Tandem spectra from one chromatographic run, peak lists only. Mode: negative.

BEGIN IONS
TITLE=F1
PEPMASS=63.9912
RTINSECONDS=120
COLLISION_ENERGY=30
63.9913 100
END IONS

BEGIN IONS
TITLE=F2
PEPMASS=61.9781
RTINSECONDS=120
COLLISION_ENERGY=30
61.9870 100
END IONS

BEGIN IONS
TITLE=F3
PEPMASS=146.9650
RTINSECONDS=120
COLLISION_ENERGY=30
61.9870 100
END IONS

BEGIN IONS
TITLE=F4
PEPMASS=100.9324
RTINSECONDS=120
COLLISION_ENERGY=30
101.0230 3
100.9324 100
100.9036 2
99.9246 60
END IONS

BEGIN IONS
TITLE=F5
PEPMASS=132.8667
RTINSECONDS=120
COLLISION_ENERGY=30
132.8668 100
115.0017 2
71.0125 1
END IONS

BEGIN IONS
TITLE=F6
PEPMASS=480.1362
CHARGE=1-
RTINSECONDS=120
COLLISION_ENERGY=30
61.9870 100
END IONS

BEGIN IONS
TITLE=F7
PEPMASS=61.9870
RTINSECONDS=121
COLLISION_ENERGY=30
61.9870 100
END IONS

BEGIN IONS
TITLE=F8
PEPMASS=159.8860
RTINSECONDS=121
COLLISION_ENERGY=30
159.8860 50
113.9251 11
61.9870 100
57.9744 2
END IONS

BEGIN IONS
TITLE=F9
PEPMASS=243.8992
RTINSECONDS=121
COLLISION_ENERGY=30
243.8994 48
215.9198 3
197.9060 45
151.9135 2
103.9189 2
61.9870 100
END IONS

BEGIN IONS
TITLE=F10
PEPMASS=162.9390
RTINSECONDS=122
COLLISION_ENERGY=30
116.9198 13
61.9870 100
END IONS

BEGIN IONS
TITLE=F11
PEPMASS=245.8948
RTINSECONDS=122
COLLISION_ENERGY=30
245.8948 41
199.9013 42
61.9870 100
END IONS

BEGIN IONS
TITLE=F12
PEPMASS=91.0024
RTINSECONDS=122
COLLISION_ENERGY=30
68.3488 90
60.7135 89
57.2676 88
51.7956 100
50.3848 91
END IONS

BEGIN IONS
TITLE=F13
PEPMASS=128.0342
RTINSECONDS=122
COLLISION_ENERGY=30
128.0343 100
94.0247 2
66.0332 2
62.9584 2
END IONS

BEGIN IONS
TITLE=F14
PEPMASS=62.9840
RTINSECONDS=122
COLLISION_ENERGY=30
62.9911 31
62.9841 100
END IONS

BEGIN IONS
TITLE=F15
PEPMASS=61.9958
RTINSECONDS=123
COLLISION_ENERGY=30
61.9870 100
END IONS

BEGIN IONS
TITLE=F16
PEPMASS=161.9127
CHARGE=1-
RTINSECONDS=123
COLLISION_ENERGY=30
161.9127 25
115.9196 100
61.9870 39
END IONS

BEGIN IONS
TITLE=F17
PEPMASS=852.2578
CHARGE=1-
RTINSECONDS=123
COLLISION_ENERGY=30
61.9870 100
END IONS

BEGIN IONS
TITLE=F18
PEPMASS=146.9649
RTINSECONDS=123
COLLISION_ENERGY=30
61.9870 100
END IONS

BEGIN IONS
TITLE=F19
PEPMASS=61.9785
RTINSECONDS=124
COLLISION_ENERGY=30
61.9870 100
END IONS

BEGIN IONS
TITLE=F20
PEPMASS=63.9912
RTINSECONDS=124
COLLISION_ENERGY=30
63.9913 100
END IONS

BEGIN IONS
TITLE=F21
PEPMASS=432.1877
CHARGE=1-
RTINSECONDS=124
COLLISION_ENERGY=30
61.9870 100
END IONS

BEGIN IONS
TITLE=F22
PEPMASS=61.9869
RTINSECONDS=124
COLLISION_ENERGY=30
61.9870 100
END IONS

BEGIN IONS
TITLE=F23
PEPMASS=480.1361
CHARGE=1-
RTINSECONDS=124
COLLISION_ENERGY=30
61.9870 100
END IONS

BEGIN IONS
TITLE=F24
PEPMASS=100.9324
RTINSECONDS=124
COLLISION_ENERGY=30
100.9324 100
73.0284 3
71.0125 2
68.9888 2
END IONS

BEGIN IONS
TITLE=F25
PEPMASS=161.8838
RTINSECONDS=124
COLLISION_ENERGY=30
161.8838 21
115.9196 100
61.9870 42
END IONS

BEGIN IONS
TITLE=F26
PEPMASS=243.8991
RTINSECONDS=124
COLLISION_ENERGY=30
243.8994 39
215.9205 3
197.9060 43
151.9127 3
103.9192 3
61.9870 100
END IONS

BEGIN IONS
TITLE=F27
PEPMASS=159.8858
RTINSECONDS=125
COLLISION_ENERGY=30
159.8860 54
113.9251 11
113.8927 3
61.9870 100
END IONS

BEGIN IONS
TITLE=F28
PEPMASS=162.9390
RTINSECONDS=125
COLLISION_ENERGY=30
116.9198 15
61.9870 100
END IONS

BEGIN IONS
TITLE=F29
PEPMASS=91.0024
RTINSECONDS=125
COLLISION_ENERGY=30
74.9756 82
66.4299 100
62.6008 82
END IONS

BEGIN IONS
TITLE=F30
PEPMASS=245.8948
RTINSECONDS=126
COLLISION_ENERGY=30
245.8948 40
199.9014 40
153.9076 3
61.9870 100
END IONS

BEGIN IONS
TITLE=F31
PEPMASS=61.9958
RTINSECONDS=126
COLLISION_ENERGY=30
61.9870 100
END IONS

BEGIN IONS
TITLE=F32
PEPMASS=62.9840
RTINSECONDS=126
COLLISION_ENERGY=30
62.9911 29
62.9841 100
END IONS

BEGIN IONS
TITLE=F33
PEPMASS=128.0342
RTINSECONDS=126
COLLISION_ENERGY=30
128.0343 100
120.9698 2
85.2306 2
80.5453 2
64.1873 3
61.8582 3
59.9906 2
END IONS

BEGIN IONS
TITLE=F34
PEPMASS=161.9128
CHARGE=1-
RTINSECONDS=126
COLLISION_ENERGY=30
161.9127 28
115.9196 100
61.9870 44
END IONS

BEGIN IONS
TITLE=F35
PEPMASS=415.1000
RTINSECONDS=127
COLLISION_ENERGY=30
61.9870 100
END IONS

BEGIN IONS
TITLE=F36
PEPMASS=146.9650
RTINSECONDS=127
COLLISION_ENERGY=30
87.0075 4
61.9870 100
END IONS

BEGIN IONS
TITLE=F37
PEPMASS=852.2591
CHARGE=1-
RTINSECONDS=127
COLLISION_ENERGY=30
61.9870 100
END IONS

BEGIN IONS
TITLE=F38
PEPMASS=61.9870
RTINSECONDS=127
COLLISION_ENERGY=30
61.9870 100
END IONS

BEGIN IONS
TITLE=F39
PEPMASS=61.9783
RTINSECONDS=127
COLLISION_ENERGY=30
61.9870 100
END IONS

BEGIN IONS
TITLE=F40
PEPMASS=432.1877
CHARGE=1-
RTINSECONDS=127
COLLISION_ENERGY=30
61.9870 100
END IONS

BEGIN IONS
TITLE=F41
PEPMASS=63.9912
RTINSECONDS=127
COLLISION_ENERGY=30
63.9912 100
END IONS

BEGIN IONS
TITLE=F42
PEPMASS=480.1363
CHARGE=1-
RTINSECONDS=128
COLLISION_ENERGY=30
61.9870 100
END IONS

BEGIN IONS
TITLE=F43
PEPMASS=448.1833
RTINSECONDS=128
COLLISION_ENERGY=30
61.9870 100
END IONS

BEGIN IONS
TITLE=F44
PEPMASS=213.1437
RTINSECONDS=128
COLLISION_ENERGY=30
184.9015 61
150.9192 28
149.1158 79
147.1004 30
121.9555 15
120.8975 27
64.9689 100
END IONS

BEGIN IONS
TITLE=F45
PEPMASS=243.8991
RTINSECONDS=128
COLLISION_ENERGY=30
243.8993 45
215.9196 3
197.9060 44
151.9138 2
103.9190 2
61.9870 100
END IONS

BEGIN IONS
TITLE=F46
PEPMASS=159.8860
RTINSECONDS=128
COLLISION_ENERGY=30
159.8859 52
113.9251 10
113.8924 3
61.9870 100
END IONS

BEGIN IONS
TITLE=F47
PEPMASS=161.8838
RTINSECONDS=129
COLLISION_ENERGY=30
161.8840 15
115.9196 100
61.9870 32
END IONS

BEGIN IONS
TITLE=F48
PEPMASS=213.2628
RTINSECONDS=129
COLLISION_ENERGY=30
200.9693 15
184.9020 26
149.1158 66
147.1005 18
120.8977 18
103.9189 19
64.9690 100
61.9868 17
END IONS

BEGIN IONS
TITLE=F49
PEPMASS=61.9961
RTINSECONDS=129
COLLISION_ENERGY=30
61.9870 100
END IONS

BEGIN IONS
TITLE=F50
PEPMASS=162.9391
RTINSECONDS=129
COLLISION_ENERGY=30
116.9197 17
61.9870 100
END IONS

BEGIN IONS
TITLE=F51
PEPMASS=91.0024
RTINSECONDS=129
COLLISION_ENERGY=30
82.9009 76
82.0541 84
80.0701 78
76.0009 88
71.0592 83
68.9902 75
58.9809 89
55.9349 100
53.0050 96
51.0032 95
END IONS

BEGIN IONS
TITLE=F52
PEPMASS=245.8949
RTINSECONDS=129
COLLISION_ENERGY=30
245.8949 45
199.9014 41
63.9913 2
61.9871 100
END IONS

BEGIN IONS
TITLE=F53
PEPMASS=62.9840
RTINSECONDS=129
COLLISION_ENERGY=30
62.9910 30
62.9841 100
END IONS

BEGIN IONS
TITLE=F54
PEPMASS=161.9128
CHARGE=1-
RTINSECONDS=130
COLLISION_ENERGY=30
161.9128 30
115.9196 100
61.9870 26
END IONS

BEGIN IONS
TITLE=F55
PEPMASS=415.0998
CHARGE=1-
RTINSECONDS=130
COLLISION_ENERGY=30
61.9870 100
END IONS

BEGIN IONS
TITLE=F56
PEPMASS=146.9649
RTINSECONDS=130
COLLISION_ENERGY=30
87.0074 7
61.9870 100
59.0124 2
END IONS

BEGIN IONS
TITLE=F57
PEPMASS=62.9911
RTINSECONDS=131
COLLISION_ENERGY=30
62.9909 30
62.9841 100
END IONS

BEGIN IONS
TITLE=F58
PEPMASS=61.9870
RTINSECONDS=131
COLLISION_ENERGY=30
61.9870 100
END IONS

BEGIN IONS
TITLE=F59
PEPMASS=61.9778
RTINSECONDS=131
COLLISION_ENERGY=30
61.9870 100
END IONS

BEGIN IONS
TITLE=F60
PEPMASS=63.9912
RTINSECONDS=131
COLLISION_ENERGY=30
63.9913 100
END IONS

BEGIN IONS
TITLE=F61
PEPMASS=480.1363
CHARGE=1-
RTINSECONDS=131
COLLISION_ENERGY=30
61.9870 100
END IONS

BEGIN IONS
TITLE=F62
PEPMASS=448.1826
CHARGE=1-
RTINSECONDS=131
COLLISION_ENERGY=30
61.9870 100
END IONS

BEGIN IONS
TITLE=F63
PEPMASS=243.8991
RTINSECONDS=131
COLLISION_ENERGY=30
243.8994 40
215.9199 3
197.9059 43
151.9135 3
103.9191 2
61.9870 100
END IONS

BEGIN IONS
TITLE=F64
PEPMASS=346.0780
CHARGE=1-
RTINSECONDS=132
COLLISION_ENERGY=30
61.9871 100
END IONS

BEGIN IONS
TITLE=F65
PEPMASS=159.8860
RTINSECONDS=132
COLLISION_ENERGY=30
159.8860 53
113.9251 11
113.8929 2
61.9870 100
END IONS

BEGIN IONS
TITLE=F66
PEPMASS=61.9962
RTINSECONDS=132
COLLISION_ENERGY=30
61.9870 100
END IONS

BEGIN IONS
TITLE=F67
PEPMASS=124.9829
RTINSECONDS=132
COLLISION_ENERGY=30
99.0644 15
82.0660 14
78.0446 14
74.9497 13
61.9871 100
END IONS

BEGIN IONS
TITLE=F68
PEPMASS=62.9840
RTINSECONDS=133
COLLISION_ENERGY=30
62.9909 29
62.9841 100
END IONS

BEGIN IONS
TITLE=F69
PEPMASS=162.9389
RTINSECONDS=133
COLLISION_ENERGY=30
116.9197 16
61.9870 100
END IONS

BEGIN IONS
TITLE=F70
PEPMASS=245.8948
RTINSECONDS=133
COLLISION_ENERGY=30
245.8948 39
199.9013 41
153.9078 2
61.9870 100
END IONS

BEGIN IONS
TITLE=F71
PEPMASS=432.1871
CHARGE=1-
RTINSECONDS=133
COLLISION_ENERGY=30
61.9871 100
END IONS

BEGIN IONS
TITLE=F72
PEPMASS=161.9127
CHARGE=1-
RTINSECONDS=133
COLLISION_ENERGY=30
161.9127 28
115.9196 100
61.9870 57
END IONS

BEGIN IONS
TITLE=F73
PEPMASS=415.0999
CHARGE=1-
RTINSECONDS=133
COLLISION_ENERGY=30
61.9870 100
END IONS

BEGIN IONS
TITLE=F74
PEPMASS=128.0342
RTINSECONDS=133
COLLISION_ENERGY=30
128.0343 100
118.5032 2
102.6878 3
75.5646 2
72.2051 2
67.7663 2
65.4115 2
64.1895 3
END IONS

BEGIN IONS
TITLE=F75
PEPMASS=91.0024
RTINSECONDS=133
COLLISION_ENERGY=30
86.8276 96
76.0254 100
72.8609 82
63.8150 91
61.9979 80
54.6110 79
END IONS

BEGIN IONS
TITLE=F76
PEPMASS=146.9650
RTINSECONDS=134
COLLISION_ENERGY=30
87.0076 8
61.9870 100
59.0127 3
END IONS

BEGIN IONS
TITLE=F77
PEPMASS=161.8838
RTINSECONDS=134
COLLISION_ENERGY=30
161.8837 29
115.9196 100
61.9870 55
END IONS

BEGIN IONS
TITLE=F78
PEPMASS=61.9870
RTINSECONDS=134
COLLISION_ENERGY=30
61.9870 100
END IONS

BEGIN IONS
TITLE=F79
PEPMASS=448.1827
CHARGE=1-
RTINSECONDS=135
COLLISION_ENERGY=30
61.9870 100
END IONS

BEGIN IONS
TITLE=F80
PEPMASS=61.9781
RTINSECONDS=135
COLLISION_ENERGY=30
61.9870 100
END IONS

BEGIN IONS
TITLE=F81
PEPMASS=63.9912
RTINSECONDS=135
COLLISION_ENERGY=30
63.9913 100
END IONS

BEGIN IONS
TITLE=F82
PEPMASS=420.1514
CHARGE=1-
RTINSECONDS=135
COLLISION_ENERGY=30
61.9870 100
END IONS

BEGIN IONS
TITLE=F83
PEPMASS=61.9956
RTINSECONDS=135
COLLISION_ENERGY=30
61.9870 100
END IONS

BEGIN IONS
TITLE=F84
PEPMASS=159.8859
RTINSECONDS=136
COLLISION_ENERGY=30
159.8859 52
113.9251 17
113.8929 2
61.9870 100
END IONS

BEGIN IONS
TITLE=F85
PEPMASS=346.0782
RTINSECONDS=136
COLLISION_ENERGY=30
61.9870 100
END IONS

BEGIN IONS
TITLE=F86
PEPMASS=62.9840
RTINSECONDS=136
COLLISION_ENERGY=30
62.9911 31
62.9841 100
END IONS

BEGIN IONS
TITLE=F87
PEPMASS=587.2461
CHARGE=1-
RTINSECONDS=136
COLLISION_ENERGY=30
216.3130 3
61.9870 100
END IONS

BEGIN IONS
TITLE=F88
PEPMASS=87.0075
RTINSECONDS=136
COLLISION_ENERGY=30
87.0075 100
72.9918 5
70.8335 4
69.9045 4
END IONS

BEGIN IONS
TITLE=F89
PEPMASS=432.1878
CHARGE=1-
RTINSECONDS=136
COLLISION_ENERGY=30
61.9870 100
END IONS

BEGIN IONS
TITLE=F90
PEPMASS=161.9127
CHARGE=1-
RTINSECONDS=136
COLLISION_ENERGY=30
161.9128 28
115.9196 100
61.9870 23
END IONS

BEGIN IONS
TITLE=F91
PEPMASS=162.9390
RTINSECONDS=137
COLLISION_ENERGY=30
116.9197 19
61.9870 100
END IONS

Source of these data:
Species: Arabidopsis thaliana
Instrument: Thermo Q Exactive HF hybrid Orbitrap
Material: plant tissue
Method: HILIC amide, negative mode
Study: Arabidopsis Nit1 knockout metabolomics
